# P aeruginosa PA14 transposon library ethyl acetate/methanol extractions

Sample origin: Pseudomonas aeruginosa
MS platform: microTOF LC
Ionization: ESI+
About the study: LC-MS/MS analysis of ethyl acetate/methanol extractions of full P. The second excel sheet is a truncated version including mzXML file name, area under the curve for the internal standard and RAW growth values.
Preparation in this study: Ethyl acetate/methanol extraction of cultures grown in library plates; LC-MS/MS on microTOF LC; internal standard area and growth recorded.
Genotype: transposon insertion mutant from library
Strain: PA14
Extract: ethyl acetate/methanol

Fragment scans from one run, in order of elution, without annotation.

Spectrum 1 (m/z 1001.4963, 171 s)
{"ms2": [[1001.506,0.42],[595.319,0.19],[594.325,0.40],[365.218,0.66],[337.224,1.00],[252.128,0.32],[245.128,0.33],[233.129,0.19],[230.112,0.41],[183.148,0.25]]}

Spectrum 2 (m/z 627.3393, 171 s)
{"ms2": [[481.290,0.15],[392.167,0.11],[384.227,0.28],[383.223,1.00],[365.216,0.21],[337.215,0.22],[286.173,0.33],[229.155,0.79],[155.079,0.17],[84.040,0.11]]}

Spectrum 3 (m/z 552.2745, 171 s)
{"ms2": [[552.279,0.23],[439.196,0.24],[324.228,0.16],[324.125,0.12],[250.222,0.21],[244.126,0.14],[230.147,0.18],[229.153,1.00],[211.146,0.79],[183.144,0.18]]}

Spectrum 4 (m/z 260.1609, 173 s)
{"ms2": [[252.952,0.28],[188.070,0.86],[186.094,0.36],[175.060,0.73],[161.092,0.30],[159.064,0.67],[147.065,0.49],[146.057,1.00],[115.050,0.29],[104.052,0.36]]}

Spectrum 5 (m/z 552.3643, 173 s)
{"ms2": [[342.238,0.13],[324.234,0.16],[229.155,1.00],[211.140,0.39],[184.153,0.12],[183.147,0.49],[169.135,0.21],[128.060,0.12],[86.096,0.15],[70.062,0.12]]}

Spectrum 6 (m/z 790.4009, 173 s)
{"ms2": [[530.293,0.24],[390.177,0.18],[383.232,1.00],[286.178,0.35],[261.121,0.29],[245.128,0.17],[233.126,0.21],[229.156,0.75],[155.077,0.20],[136.076,0.19]]}

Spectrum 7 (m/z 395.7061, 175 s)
{"ms2": [[261.121,0.37],[246.132,0.18],[245.128,0.71],[233.129,0.58],[229.150,0.43],[217.131,1.00],[155.078,0.17],[136.075,0.86],[132.080,0.18],[120.079,0.27]]}

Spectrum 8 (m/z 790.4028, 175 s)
{"ms2": [[790.412,0.25],[530.297,0.17],[384.230,0.23],[383.228,1.00],[286.176,0.25],[261.122,0.14],[233.128,0.18],[229.154,0.56],[217.131,0.11],[155.084,0.16]]}

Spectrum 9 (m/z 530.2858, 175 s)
{"ms2": [[416.191,0.09],[403.673,0.11],[358.138,0.10],[298.147,0.09],[233.161,0.09],[229.155,1.00],[204.119,0.09],[187.105,0.10],[127.081,0.13],[70.067,0.14]]}

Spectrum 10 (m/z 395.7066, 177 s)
{"ms2": [[261.122,0.28],[245.127,0.47],[233.129,0.38],[229.156,0.29],[217.132,1.00],[155.084,0.22],[136.074,0.81],[120.080,0.14],[119.048,0.18],[70.062,0.54]]}

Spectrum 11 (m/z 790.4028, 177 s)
{"ms2": [[790.412,0.24],[408.191,0.11],[384.235,0.15],[383.228,1.00],[286.178,0.19],[261.125,0.15],[233.129,0.18],[229.155,0.50],[155.082,0.12],[136.075,0.13]]}

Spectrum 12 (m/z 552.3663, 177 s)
{"ms2": [[342.238,0.04],[324.217,0.10],[306.215,0.04],[230.158,0.12],[229.154,1.00],[211.143,0.49],[184.151,0.06],[183.148,0.39],[70.063,0.04]]}

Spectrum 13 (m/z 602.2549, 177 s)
{"ms2": [[402.164,0.10],[360.188,0.22],[340.132,0.51],[264.143,0.09],[246.141,0.11],[245.125,0.32],[218.138,0.09],[217.132,1.00],[211.090,0.08],[167.083,0.25]]}

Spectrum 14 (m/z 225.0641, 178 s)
{"ms2": [[225.062,0.13],[207.055,0.48],[197.069,0.13],[196.088,0.07],[181.073,0.11],[180.063,0.17],[179.061,1.00],[171.057,0.05],[153.044,0.06],[152.046,0.14]]}

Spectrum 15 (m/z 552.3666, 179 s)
{"ms2": [[439.286,0.05],[421.277,0.06],[342.244,0.06],[324.223,0.10],[230.157,0.14],[229.154,1.00],[212.147,0.08],[211.143,0.51],[183.149,0.38],[86.095,0.06]]}

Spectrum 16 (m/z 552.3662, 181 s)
{"ms2": [[439.293,0.06],[342.233,0.05],[324.233,0.07],[244.132,0.06],[230.159,0.13],[229.155,1.00],[212.149,0.06],[211.143,0.53],[183.149,0.48],[86.092,0.09]]}

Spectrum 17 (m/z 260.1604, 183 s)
{"ms2": [[260.164,1.00],[189.077,0.04],[188.067,0.05],[187.068,0.05],[186.088,0.09],[176.067,0.05],[175.063,0.37],[162.061,0.05],[159.069,0.27],[146.057,0.06]]}

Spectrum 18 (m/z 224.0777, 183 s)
{"ms2": [[208.060,0.05],[207.055,0.42],[198.072,0.06],[197.068,0.09],[181.072,0.06],[180.062,0.19],[179.061,1.00],[178.029,0.04],[152.046,0.12]]}

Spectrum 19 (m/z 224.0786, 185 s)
{"ms2": [[224.079,0.07],[208.056,0.08],[207.056,0.53],[197.068,0.10],[196.089,0.08],[181.075,0.06],[180.060,0.24],[179.060,1.00],[153.044,0.06],[152.049,0.12]]}

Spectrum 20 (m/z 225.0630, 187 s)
{"ms2": [[225.065,0.11],[208.059,0.06],[207.056,0.36],[197.073,0.08],[181.071,0.07],[180.063,0.18],[179.060,1.00],[178.030,0.13],[171.053,0.12],[152.051,0.17]]}

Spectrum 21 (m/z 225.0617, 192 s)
{"ms2": [[225.059,0.12],[208.058,0.04],[207.053,0.32],[180.062,0.15],[179.059,1.00],[178.036,0.08],[170.060,0.05],[153.048,0.06],[152.052,0.05]]}

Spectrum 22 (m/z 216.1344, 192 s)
{"ms2": [[216.138,1.00],[177.043,0.05],[174.090,0.04],[172.072,0.15],[160.067,0.08],[159.067,0.74],[144.038,0.05],[130.071,0.04],[120.039,0.05],[60.996,0.04]]}

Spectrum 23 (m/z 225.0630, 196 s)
{"ms2": [[225.064,0.22],[208.060,0.15],[207.054,0.34],[197.068,0.10],[180.062,0.16],[179.059,1.00],[171.051,0.06],[159.068,0.07],[153.046,0.05],[152.046,0.15]]}

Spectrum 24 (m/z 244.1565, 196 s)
{"ms2": [[242.151,0.20],[198.090,0.14],[186.091,0.17],[185.078,0.43],[184.075,0.29],[172.078,0.29],[169.077,0.16],[159.067,1.00],[154.059,0.12],[147.075,0.13]]}

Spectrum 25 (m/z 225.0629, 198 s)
{"ms2": [[225.064,0.09],[208.059,0.05],[207.055,0.57],[197.066,0.10],[180.063,0.21],[179.060,1.00],[152.047,0.06]]}

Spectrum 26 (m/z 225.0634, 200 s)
{"ms2": [[225.067,0.11],[207.056,0.29],[197.070,0.06],[180.063,0.18],[179.060,1.00],[153.046,0.08],[152.048,0.07]]}

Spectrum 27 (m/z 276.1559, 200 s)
{"ms2": [[274.177,0.12],[258.150,1.00],[198.091,0.14],[184.077,0.12],[183.070,0.13],[176.068,0.35],[175.061,0.51],[174.051,0.11],[160.069,0.12],[159.066,0.12]]}

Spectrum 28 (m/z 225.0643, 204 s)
{"ms2": [[225.065,0.12],[208.056,0.05],[207.056,0.40],[197.070,0.09],[180.063,0.16],[179.061,1.00],[153.045,0.04],[152.049,0.12]]}

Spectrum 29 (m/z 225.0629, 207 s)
{"ms2": [[225.066,0.15],[208.058,0.06],[207.054,0.41],[197.069,0.05],[180.062,0.15],[179.059,1.00],[152.049,0.09]]}

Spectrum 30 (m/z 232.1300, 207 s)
{"ms2": [[232.134,1.00],[188.065,0.05],[176.070,0.08],[175.061,0.86],[159.070,0.12],[149.061,0.04],[147.067,0.28],[146.061,0.15],[133.056,0.07],[130.071,0.06]]}

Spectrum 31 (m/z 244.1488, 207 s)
{"ms2": [[242.159,0.22],[212.107,0.24],[186.079,0.23],[185.082,0.41],[184.074,1.00],[175.062,0.40],[172.076,0.41],[160.073,0.30],[159.064,0.83],[158.058,0.44]]}

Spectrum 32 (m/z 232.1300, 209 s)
{"ms2": [[232.132,1.00],[230.154,0.23],[188.073,0.04],[186.064,0.05],[176.066,0.07],[175.060,0.38],[174.057,0.07],[172.074,0.09],[147.065,0.12],[146.058,0.14]]}

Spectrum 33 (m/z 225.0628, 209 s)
{"ms2": [[225.064,0.07],[212.056,0.06],[208.058,0.05],[207.056,0.18],[198.073,0.05],[197.073,0.09],[181.067,0.04],[180.069,0.18],[179.060,1.00],[152.055,0.05]]}

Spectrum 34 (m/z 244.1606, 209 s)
{"ms2": [[242.154,0.29],[186.092,0.18],[185.081,0.23],[184.072,0.29],[175.063,0.20],[173.079,0.36],[172.074,0.92],[168.084,0.17],[160.074,0.17],[159.066,1.00]]}

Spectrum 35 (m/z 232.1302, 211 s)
{"ms2": [[232.134,0.69],[230.156,0.16],[217.105,0.10],[192.072,0.10],[186.051,0.11],[175.061,1.00],[159.068,0.56],[155.018,0.14],[147.067,0.16],[146.057,0.15]]}

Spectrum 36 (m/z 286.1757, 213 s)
{"ms2": [[270.185,0.69],[212.115,0.28],[198.098,0.19],[186.081,0.14],[184.079,0.12],[183.066,0.16],[175.064,0.38],[172.076,0.46],[162.053,0.24],[159.068,1.00]]}

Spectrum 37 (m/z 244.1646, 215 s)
{"ms2": [[242.157,0.13],[186.086,0.11],[185.085,0.10],[184.074,0.16],[175.064,0.27],[173.083,0.09],[172.075,0.37],[160.071,0.22],[159.067,1.00],[146.056,0.11]]}

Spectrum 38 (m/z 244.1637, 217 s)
{"ms2": [[242.153,0.11],[188.073,0.06],[185.082,0.11],[184.072,0.13],[174.054,0.05],[173.081,0.07],[172.076,0.29],[160.069,0.13],[159.067,1.00],[158.059,0.08]]}

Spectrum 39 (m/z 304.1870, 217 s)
{"ms2": [[302.174,0.18],[287.183,0.16],[286.179,1.00],[198.088,0.34],[188.074,0.15],[186.054,0.17],[176.071,0.23],[160.077,0.13],[159.067,0.30],[158.057,0.13]]}

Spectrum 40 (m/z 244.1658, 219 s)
{"ms2": [[242.155,0.11],[185.082,0.08],[184.078,0.12],[175.063,0.06],[172.076,0.17],[162.054,0.09],[160.069,0.07],[159.067,1.00],[146.057,0.10],[130.062,0.06]]}

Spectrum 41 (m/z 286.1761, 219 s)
{"ms2": [[286.178,1.00],[270.184,0.29],[198.092,0.35],[184.077,0.34],[175.062,0.28],[172.079,0.19],[160.072,0.32],[159.067,0.65],[158.062,0.17],[144.046,0.17]]}

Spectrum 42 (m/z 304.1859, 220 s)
{"ms2": [[287.183,0.23],[286.177,1.00],[261.014,0.17],[219.987,0.25],[203.026,0.17],[198.090,0.13],[188.065,0.13],[184.079,0.21],[159.066,0.24],[158.057,0.12]]}

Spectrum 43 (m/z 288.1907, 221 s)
{"ms2": [[286.180,0.61],[270.186,0.76],[198.090,0.33],[184.074,0.50],[175.059,0.29],[173.079,0.24],[172.069,0.23],[162.056,0.31],[160.068,0.24],[159.067,1.00]]}

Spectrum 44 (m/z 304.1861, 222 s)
{"ms2": [[287.185,0.14],[286.180,1.00],[201.071,0.17],[198.097,0.10],[186.060,0.17],[185.084,0.19],[176.067,0.17],[175.068,0.16],[159.063,0.15],[104.052,0.12]]}

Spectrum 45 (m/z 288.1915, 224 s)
{"ms2": [[286.178,0.50],[271.186,0.19],[270.184,1.00],[226.136,0.10],[198.092,0.31],[184.074,0.31],[175.064,0.30],[172.077,0.16],[160.072,0.19],[159.067,0.74]]}

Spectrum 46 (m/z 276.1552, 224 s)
{"ms2": [[274.181,1.00],[273.202,0.14],[202.088,0.27],[189.074,0.21],[188.069,0.14],[176.068,0.37],[175.062,0.89],[159.068,0.18],[148.067,0.12],[147.064,0.23]]}

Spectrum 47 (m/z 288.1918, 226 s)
{"ms2": [[288.193,0.36],[286.181,0.17],[271.190,0.19],[270.186,1.00],[198.089,0.08],[184.076,0.17],[172.076,0.16],[162.056,0.06],[160.072,0.10],[159.068,0.52]]}

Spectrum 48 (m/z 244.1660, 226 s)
{"ms2": [[244.170,1.00],[242.154,0.08],[186.082,0.04],[184.077,0.12],[175.065,0.10],[173.083,0.07],[172.077,0.13],[160.071,0.09],[159.068,0.60],[158.059,0.04]]}

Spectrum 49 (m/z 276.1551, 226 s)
{"ms2": [[276.158,0.29],[274.183,1.00],[273.198,0.14],[258.158,0.12],[191.064,0.13],[188.073,0.21],[175.062,0.75],[174.063,0.12],[172.071,0.12],[147.065,0.22]]}

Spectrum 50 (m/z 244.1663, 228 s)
{"ms2": [[242.152,0.32],[185.083,0.17],[184.076,0.27],[175.063,0.09],[173.082,0.11],[172.076,0.40],[160.071,0.11],[159.067,1.00],[158.057,0.05],[147.068,0.05]]}

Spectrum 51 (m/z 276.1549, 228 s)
{"ms2": [[276.159,0.14],[274.181,1.00],[273.212,0.12],[191.057,0.13],[188.071,0.22],[176.071,0.17],[175.063,0.79],[160.071,0.14],[159.068,0.20],[144.046,0.13]]}

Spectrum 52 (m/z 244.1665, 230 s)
{"ms2": [[244.170,1.00],[242.154,0.36],[185.083,0.20],[184.074,0.51],[175.061,0.06],[173.079,0.10],[172.075,0.21],[168.079,0.06],[160.070,0.12],[159.067,0.65]]}

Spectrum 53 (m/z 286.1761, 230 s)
{"ms2": [[286.180,1.00],[198.094,0.29],[188.066,0.14],[185.080,0.16],[184.072,0.34],[183.073,0.23],[175.063,0.24],[160.070,0.15],[159.067,0.46],[158.059,0.38]]}

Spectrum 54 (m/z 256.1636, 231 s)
{"ms2": [[198.090,0.59],[188.068,0.45],[186.057,0.72],[185.081,0.53],[184.079,0.60],[175.062,1.00],[173.079,0.33],[172.077,0.26],[159.068,0.60],[146.058,0.52]]}

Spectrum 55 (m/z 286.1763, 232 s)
{"ms2": [[286.179,1.00],[226.119,0.16],[198.091,0.62],[186.089,0.13],[185.085,0.31],[184.077,0.37],[175.064,0.35],[160.073,0.16],[159.065,0.27],[158.061,0.17]]}

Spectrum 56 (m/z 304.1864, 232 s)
{"ms2": [[288.191,0.08],[287.182,0.20],[286.181,1.00],[284.189,0.14],[186.049,0.14],[185.081,0.09],[183.066,0.13],[177.077,0.12],[172.074,0.15],[159.067,0.26]]}

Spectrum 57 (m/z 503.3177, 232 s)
{"ms2": [[261.168,0.04],[260.165,0.38],[245.172,0.12],[244.170,1.00]]}

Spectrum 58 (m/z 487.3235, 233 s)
{"ms2": [[341.190,0.07],[314.105,0.06],[284.968,0.08],[261.173,0.06],[260.165,0.24],[252.263,0.08],[245.172,0.17],[244.170,1.00],[242.152,0.10],[162.041,0.07]]}

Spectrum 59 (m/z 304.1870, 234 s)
{"ms2": [[304.188,0.11],[287.184,0.19],[286.181,1.00],[198.091,0.23],[185.081,0.07],[184.075,0.18],[176.071,0.08],[172.072,0.11],[159.066,0.19],[158.057,0.09]]}

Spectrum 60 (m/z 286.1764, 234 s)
{"ms2": [[240.141,0.29],[198.090,1.00],[188.067,0.24],[185.080,0.30],[184.074,0.75],[176.070,0.25],[175.063,0.80],[174.057,0.25],[172.073,0.40],[159.067,0.49]]}

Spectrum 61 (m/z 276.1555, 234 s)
{"ms2": [[274.179,0.54],[202.086,0.14],[188.071,0.18],[186.095,0.12],[176.063,0.15],[175.063,1.00],[174.053,0.11],[162.051,0.13],[147.068,0.27],[146.053,0.15]]}

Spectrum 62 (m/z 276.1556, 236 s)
{"ms2": [[276.159,0.33],[274.178,0.96],[202.087,0.13],[188.070,0.15],[176.064,0.17],[175.062,1.00],[174.053,0.23],[159.067,0.44],[147.067,0.20],[146.060,0.16]]}

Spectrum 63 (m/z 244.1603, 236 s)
{"ms2": [[201.079,0.18],[188.066,0.14],[187.055,0.14],[186.056,0.77],[184.083,0.14],[175.059,0.37],[173.079,0.34],[172.077,0.65],[159.066,1.00],[137.976,0.14]]}

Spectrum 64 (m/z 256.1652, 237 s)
{"ms2": [[256.169,0.29],[200.065,0.12],[188.075,0.17],[186.063,0.66],[185.085,0.10],[184.073,0.21],[175.064,0.65],[172.077,0.49],[159.067,1.00],[158.064,0.09]]}

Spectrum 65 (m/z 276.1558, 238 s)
{"ms2": [[274.181,0.45],[202.085,0.20],[188.071,0.12],[178.048,0.04],[176.063,0.07],[175.063,1.00],[174.053,0.04],[159.071,0.14],[148.067,0.04],[147.065,0.13]]}

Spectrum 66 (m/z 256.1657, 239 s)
{"ms2": [[186.055,1.00],[185.080,0.23],[184.074,0.34],[176.069,0.15],[175.063,0.73],[174.053,0.15],[173.079,0.16],[172.075,0.28],[159.065,0.33],[146.060,0.38]]}

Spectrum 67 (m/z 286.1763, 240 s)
{"ms2": [[286.180,1.00],[199.096,0.14],[198.091,0.46],[188.076,0.12],[184.073,0.27],[175.064,0.35],[172.075,0.21],[162.055,0.19],[159.067,0.48],[146.059,0.13]]}

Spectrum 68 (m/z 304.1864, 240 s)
{"ms2": [[302.185,0.11],[287.182,0.23],[286.180,1.00],[214.085,0.28],[186.056,0.19],[176.069,0.30],[175.062,0.13],[159.065,0.20],[158.059,0.11],[147.068,0.19]]}

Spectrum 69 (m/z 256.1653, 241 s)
{"ms2": [[256.165,0.18],[202.087,0.13],[188.070,0.13],[186.054,1.00],[175.064,0.62],[174.053,0.15],[172.075,0.19],[159.069,0.23],[147.066,0.16],[146.060,0.21]]}

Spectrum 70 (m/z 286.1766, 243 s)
{"ms2": [[212.107,0.26],[198.093,0.78],[186.085,0.23],[184.076,1.00],[175.062,0.25],[174.053,0.29],[172.074,0.24],[160.072,0.24],[159.067,0.96],[158.060,0.31]]}

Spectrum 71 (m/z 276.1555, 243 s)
{"ms2": [[274.184,0.90],[202.084,0.17],[188.068,0.14],[186.090,0.13],[176.067,0.12],[175.062,1.00],[172.074,0.07],[159.068,0.24],[147.069,0.12],[146.059,0.12]]}

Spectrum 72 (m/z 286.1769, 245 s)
{"ms2": [[286.180,1.00],[199.096,0.14],[198.092,0.53],[184.075,0.55],[183.070,0.18],[175.063,0.19],[172.076,0.22],[162.055,0.17],[159.068,0.73],[158.060,0.22]]}

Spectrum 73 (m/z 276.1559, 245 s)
{"ms2": [[274.180,0.61],[202.086,0.12],[188.071,0.21],[176.067,0.10],[175.065,1.00],[172.076,0.09],[160.061,0.07],[159.067,0.25],[147.067,0.21],[146.061,0.11]]}

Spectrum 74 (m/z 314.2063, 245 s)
{"ms2": [[298.224,0.19],[296.334,0.18],[296.200,1.00],[245.107,0.14],[210.091,0.15],[195.070,0.12],[188.065,0.11],[172.074,0.14],[159.064,0.15],[158.057,0.10]]}

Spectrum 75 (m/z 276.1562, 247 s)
{"ms2": [[274.182,1.00],[273.202,0.12],[202.087,0.07],[189.077,0.08],[188.071,0.12],[176.068,0.08],[175.063,0.84],[162.056,0.10],[159.066,0.19],[146.060,0.13]]}

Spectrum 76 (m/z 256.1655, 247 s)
{"ms2": [[256.168,0.35],[200.073,0.17],[188.068,0.19],[186.058,0.85],[184.074,0.20],[175.062,0.50],[172.077,0.26],[159.068,1.00],[147.068,0.15],[146.062,0.17]]}

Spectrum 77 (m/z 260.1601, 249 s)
{"ms2": [[188.071,0.16],[176.066,0.12],[175.064,1.00],[147.067,0.19],[146.060,0.11]]}

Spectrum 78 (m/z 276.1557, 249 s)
{"ms2": [[274.181,1.00],[273.202,0.08],[202.086,0.11],[188.069,0.11],[176.065,0.09],[175.062,0.75],[172.075,0.07],[159.066,0.20],[147.067,0.07],[146.060,0.06]]}

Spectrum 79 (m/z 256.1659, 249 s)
{"ms2": [[256.168,0.74],[188.068,0.26],[186.056,0.65],[185.081,0.35],[184.075,0.62],[175.063,1.00],[173.079,0.14],[172.073,0.40],[159.064,0.55],[146.059,0.32]]}

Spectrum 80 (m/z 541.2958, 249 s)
{"ms2": [[395.988,0.13],[312.153,0.13],[286.178,0.84],[284.192,0.28],[282.143,0.33],[273.203,0.28],[272.202,0.95],[271.188,0.22],[270.185,1.00],[268.168,0.14]]}

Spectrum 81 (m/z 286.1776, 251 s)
{"ms2": [[286.181,1.00],[198.092,0.50],[186.085,0.14],[184.075,0.45],[183.068,0.11],[175.061,0.16],[172.075,0.19],[162.053,0.16],[159.068,0.51],[158.059,0.17]]}

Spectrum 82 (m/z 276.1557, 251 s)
{"ms2": [[276.159,0.22],[274.182,1.00],[273.202,0.12],[202.085,0.09],[188.070,0.16],[176.062,0.14],[175.062,0.84],[172.074,0.11],[159.068,0.19],[146.058,0.10]]}

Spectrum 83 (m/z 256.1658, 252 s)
{"ms2": [[202.084,0.07],[188.071,0.09],[186.056,1.00],[184.076,0.17],[175.059,0.48],[172.076,0.20],[159.068,0.36],[147.063,0.09],[146.064,0.07],[132.043,0.07]]}

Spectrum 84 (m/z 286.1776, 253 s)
{"ms2": [[286.181,1.00],[199.096,0.15],[198.090,0.52],[186.085,0.16],[184.076,0.36],[175.062,0.27],[172.075,0.24],[162.054,0.24],[159.068,0.84],[158.061,0.15]]}

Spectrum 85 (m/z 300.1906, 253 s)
{"ms2": [[298.214,1.00],[248.943,0.11],[212.110,0.13],[188.070,0.14],[185.087,0.12],[184.076,0.12],[172.074,0.46],[162.055,0.16],[159.066,0.45],[146.057,0.19]]}

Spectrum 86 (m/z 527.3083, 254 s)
{"ms2": [[527.313,0.11],[437.182,0.06],[410.877,0.05],[381.261,0.08],[357.188,0.09],[272.202,0.20],[271.191,0.11],[270.184,1.00],[258.189,0.05],[170.023,0.05]]}

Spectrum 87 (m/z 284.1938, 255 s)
{"ms2": [[198.090,1.00],[184.074,0.74],[183.067,0.23],[175.062,0.17],[172.075,0.47],[162.055,0.25],[160.074,0.23],[159.068,0.73],[158.058,0.24],[156.078,0.12]]}

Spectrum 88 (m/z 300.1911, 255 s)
{"ms2": [[300.194,0.56],[298.217,1.00],[240.132,0.20],[188.068,0.19],[172.079,0.35],[171.072,0.15],[162.052,0.14],[160.069,0.15],[159.069,0.85],[158.063,0.21]]}

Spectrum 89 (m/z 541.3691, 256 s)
{"ms2": [[273.206,0.13],[272.200,0.78],[271.191,0.13],[270.186,1.00]]}

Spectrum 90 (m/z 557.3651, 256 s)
{"ms2": [[289.201,0.09],[288.195,0.55],[287.184,0.07],[286.178,0.39],[284.208,0.08],[273.204,0.10],[272.201,0.56],[271.187,0.16],[270.186,1.00],[184.074,0.06]]}

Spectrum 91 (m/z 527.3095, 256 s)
{"ms2": [[381.263,0.16],[357.191,0.11],[302.787,0.07],[273.204,0.09],[272.201,0.32],[271.196,0.17],[270.185,1.00],[258.152,0.06],[245.056,0.06],[211.131,0.07]]}

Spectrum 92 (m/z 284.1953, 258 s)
{"ms2": [[212.107,0.21],[198.090,1.00],[185.079,0.23],[184.075,0.83],[183.066,0.27],[175.062,0.19],[172.074,0.40],[160.075,0.20],[159.068,0.66],[158.060,0.27]]}

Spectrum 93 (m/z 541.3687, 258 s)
{"ms2": [[286.179,0.06],[273.204,0.08],[272.202,0.86],[271.190,0.11],[270.185,1.00]]}

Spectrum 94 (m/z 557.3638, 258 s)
{"ms2": [[289.196,0.05],[288.197,0.52],[287.186,0.13],[286.178,0.50],[284.194,0.04],[273.204,0.10],[272.200,0.80],[271.189,0.18],[270.187,1.00]]}

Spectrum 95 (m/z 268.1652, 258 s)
{"ms2": [[198.090,0.08],[186.090,0.08],[185.082,0.37],[184.075,1.00],[172.074,0.23],[168.080,0.08],[159.067,0.28]]}

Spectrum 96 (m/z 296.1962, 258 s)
{"ms2": [[296.197,0.24],[212.110,0.15],[210.091,0.20],[173.082,0.18],[172.075,1.00],[160.075,0.15],[159.069,0.37],[146.057,0.09],[145.050,0.11],[107.078,0.09]]}

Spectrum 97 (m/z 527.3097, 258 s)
{"ms2": [[381.254,0.12],[357.180,0.17],[273.207,0.08],[272.202,0.58],[271.190,0.11],[270.186,1.00],[260.180,0.09],[258.144,0.07],[211.127,0.07],[159.068,0.07]]}

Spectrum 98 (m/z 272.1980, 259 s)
{"ms2": [[270.186,1.00],[198.091,0.06],[186.088,0.14],[185.082,0.35],[184.076,0.62],[173.079,0.13],[172.076,0.44],[168.080,0.07],[160.072,0.10],[159.068,0.92]]}

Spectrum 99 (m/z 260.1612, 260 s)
{"ms2": [[258.151,0.28],[189.073,0.05],[188.071,0.17],[187.058,0.06],[186.055,0.39],[176.066,0.11],[175.062,1.00],[174.056,0.07],[147.066,0.14],[146.059,0.23]]}

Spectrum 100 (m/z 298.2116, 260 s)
{"ms2": [[298.215,1.00],[296.204,0.16],[210.091,0.07],[198.092,0.15],[188.065,0.06],[173.076,0.08],[172.077,0.36],[160.072,0.16],[159.068,0.54],[158.056,0.10]]}

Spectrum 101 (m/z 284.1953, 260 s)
{"ms2": [[212.108,0.19],[198.091,1.00],[186.058,0.17],[185.083,0.19],[184.076,0.91],[183.068,0.27],[172.076,0.25],[162.056,0.20],[159.067,0.45],[158.060,0.20]]}

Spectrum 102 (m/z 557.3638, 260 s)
{"ms2": [[289.200,0.13],[288.196,0.55],[287.185,0.09],[286.180,0.75],[273.209,0.13],[272.202,0.84],[271.191,0.19],[270.186,1.00],[159.068,0.04]]}

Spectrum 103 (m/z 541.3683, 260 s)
{"ms2": [[286.177,0.06],[273.206,0.09],[272.201,0.74],[271.190,0.19],[270.185,1.00]]}

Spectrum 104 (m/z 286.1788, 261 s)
{"ms2": [[286.182,1.00],[199.096,0.12],[198.092,0.54],[184.075,0.50],[183.068,0.16],[175.062,0.13],[172.076,0.19],[162.054,0.15],[159.068,0.49],[158.059,0.19]]}

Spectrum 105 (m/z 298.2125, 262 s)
{"ms2": [[298.217,1.00],[296.202,0.18],[198.092,0.10],[188.067,0.05],[186.092,0.07],[184.074,0.17],[173.084,0.13],[172.076,0.56],[159.067,0.57],[158.063,0.08]]}

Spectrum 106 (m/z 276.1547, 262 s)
{"ms2": [[274.185,1.00],[273.206,0.23],[230.113,0.05],[188.073,0.10],[176.066,0.07],[175.062,0.62],[160.071,0.07],[159.065,0.05],[147.066,0.09],[146.058,0.11]]}

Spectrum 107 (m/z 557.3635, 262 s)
{"ms2": [[289.204,0.06],[288.198,0.38],[287.184,0.25],[286.181,0.79],[273.207,0.09],[272.201,0.76],[271.190,0.16],[270.184,1.00],[198.090,0.05]]}

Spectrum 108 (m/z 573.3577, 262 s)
{"ms2": [[289.200,0.07],[288.195,0.30],[287.183,0.17],[286.180,1.00]]}

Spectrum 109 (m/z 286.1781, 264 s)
{"ms2": [[286.181,0.92],[198.091,0.41],[188.070,0.15],[186.087,0.25],[184.076,0.45],[175.062,0.40],[172.075,0.35],[162.054,0.26],[159.067,1.00],[158.059,0.18]]}

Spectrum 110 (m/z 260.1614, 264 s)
{"ms2": [[260.165,1.00],[258.146,0.06],[189.076,0.02],[188.071,0.09],[187.055,0.02],[186.057,0.10],[176.065,0.06],[175.062,0.49],[147.066,0.11],[146.062,0.03]]}

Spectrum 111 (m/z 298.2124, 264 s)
{"ms2": [[298.216,1.00],[296.205,0.11],[212.106,0.05],[198.090,0.05],[186.089,0.06],[184.075,0.07],[172.077,0.25],[160.072,0.06],[159.068,0.39],[158.060,0.04]]}

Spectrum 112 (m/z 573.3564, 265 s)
{"ms2": [[482.265,0.07],[299.219,0.09],[298.222,0.09],[289.190,0.15],[288.195,1.00],[287.188,0.10],[286.181,0.44],[284.201,0.19],[246.115,0.07],[228.127,0.07]]}

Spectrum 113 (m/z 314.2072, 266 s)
{"ms2": [[314.211,1.00],[296.204,0.19],[216.102,0.19],[198.087,0.23],[196.077,0.22],[184.075,0.33],[172.075,0.48],[160.074,0.21],[159.067,0.80],[158.061,0.20]]}

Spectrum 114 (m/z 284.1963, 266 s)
{"ms2": [[198.088,0.42],[188.071,0.17],[186.059,0.26],[184.075,0.20],[175.061,0.45],[174.052,0.11],[172.074,0.44],[160.075,0.21],[159.066,1.00],[158.057,0.11]]}

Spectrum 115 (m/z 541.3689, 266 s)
{"ms2": [[272.202,0.36],[271.188,0.15],[270.186,1.00]]}

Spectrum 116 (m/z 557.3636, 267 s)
{"ms2": [[289.199,0.08],[288.196,0.35],[286.184,0.06],[285.198,0.10],[284.201,0.17],[273.205,0.05],[272.201,0.46],[271.190,0.13],[270.183,1.00],[159.068,0.04]]}

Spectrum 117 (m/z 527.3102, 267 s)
{"ms2": [[394.113,0.08],[381.265,0.15],[357.197,0.16],[272.203,0.14],[271.193,0.07],[270.186,1.00],[257.105,0.07],[256.299,0.10],[211.131,0.12],[187.061,0.07]]}

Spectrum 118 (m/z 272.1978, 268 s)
{"ms2": [[272.201,1.00],[270.186,0.27],[186.089,0.05],[185.082,0.09],[184.076,0.22],[173.081,0.07],[172.076,0.31],[160.072,0.08],[159.068,0.64]]}
